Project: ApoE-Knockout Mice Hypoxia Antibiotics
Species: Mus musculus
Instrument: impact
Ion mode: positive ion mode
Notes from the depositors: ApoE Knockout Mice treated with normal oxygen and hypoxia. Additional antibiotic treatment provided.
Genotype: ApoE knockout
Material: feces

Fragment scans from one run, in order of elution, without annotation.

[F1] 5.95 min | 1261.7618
strong (>30%): 186.076 204.088 366.139
medium (5-30%): 126.056 138.056 205.090 367.142 368.144 572.524
weak (<5%): 144.065 168.067 187.079 554.513 573.517

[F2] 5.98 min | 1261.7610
strong (>30%): 186.077 204.087 366.140
medium (5-30%): 126.055 138.054 144.065 168.066 205.091 367.143 368.145 572.525
weak (<5%): 187.079 554.510

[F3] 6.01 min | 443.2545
strong (>30%): 165.090 443.250
medium (5-30%): 105.076 121.065 121.104 126.022 137.098 149.094 159.122 161.113 163.110 166.095 173.128 175.067 176.994 177.088 177.131 187.103 188.114 189.091 189.124 190.939 191.108 199.116 203.110 203.143 205.123 206.130 217.125 219.130 219.208 231.176 232.130 271.188 350.220 371.358

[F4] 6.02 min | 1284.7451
strong (>30%): 1284.753
medium (5-30%): 138.059 168.064 184.043 184.070 186.076 204.071 208.064 296.252 299.128 348.129 366.139 573.510 599.544 754.525 769.477 828.590 856.591 918.625 919.601
weak (<5%): 205.093 721.476

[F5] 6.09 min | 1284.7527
strong (>30%): 1284.745
medium (5-30%): 186.075 204.083 205.059 306.060 338.972 366.137 367.145 388.075 388.118 474.278 754.611 918.641 1043.353 1053.372
weak (<5%): 368.138 650.347 1280.756

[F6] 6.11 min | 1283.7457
strong (>30%): 1283.748
medium (5-30%): 138.053 184.074 186.078 204.087 205.088 206.093 361.952 366.092 366.141 367.140 369.113 369.148 574.553 632.814 658.405 713.332 807.519 828.548
weak (<5%): 573.526

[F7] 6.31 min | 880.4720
strong (>30%): 305.981
medium (5-30%): 104.107 146.979 163.012 184.069 186.072 189.163 203.136 204.090 233.118 259.043 263.239 283.024 286.995 306.945 306.982 307.981 308.993 321.990 323.021 377.118 381.034 524.198 541.503 575.514 596.464 601.267 624.232 674.393 684.629 778.539 780.551 824.556 878.465 880.478
weak (<5%): 603.522

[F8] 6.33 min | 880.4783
strong (>30%): 305.978
medium (5-30%): 104.109 105.109 121.106 124.998 146.985 172.105 186.076 248.079 265.280 267.173 284.000 300.286 306.196 306.982 323.992 411.961 466.117 540.486 554.544 559.526 595.271 625.242 736.380 806.405 873.501 880.479
weak (<5%): 204.085 282.254 283.011 292.103 303.992 307.974 367.331 536.495 604.527

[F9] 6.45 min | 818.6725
strong (>30%): 184.074
medium (5-30%): 146.986 185.079 264.268 282.281 299.140 300.294 638.606 639.617 656.669
weak (<5%): 86.099 232.131 268.001 292.307 301.246 308.199 319.313 320.186 338.327 340.029 356.357 357.352 415.230 447.286 457.259 503.303 602.596 620.432 620.594 636.629 640.620 645.489 754.540 778.561 816.686 816.729

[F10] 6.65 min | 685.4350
strong (>30%): 685.435
weak (<5%): 136.127 170.104 184.076 245.164 254.239 257.277 265.172 283.286 300.295 331.101 339.199 361.221 390.228 433.210 441.186 496.235 497.279 525.417 553.345 554.353 591.134 609.378 622.343 664.581 668.454 683.446

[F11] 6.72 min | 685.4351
strong (>30%): 685.435
weak (<5%): 116.073 118.081 141.091 173.133 184.073 239.143 264.257 282.279 308.881 319.179 339.295 355.266 384.141 476.310 477.075 495.274 496.269 497.246 498.281 551.320 552.344 553.332 608.397 657.353 665.507 666.471 671.134 682.581 683.475

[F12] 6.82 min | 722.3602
strong (>30%): 184.074 722.358
medium (5-30%): 91.058 157.131 184.034 185.078 186.079 615.471 685.431
weak (<5%): 86.094 104.103 105.074 125.001 146.981 151.109 189.165 215.150 244.855 255.192 335.248 382.731 464.295 555.374 577.513 578.529 663.446 682.437 720.565
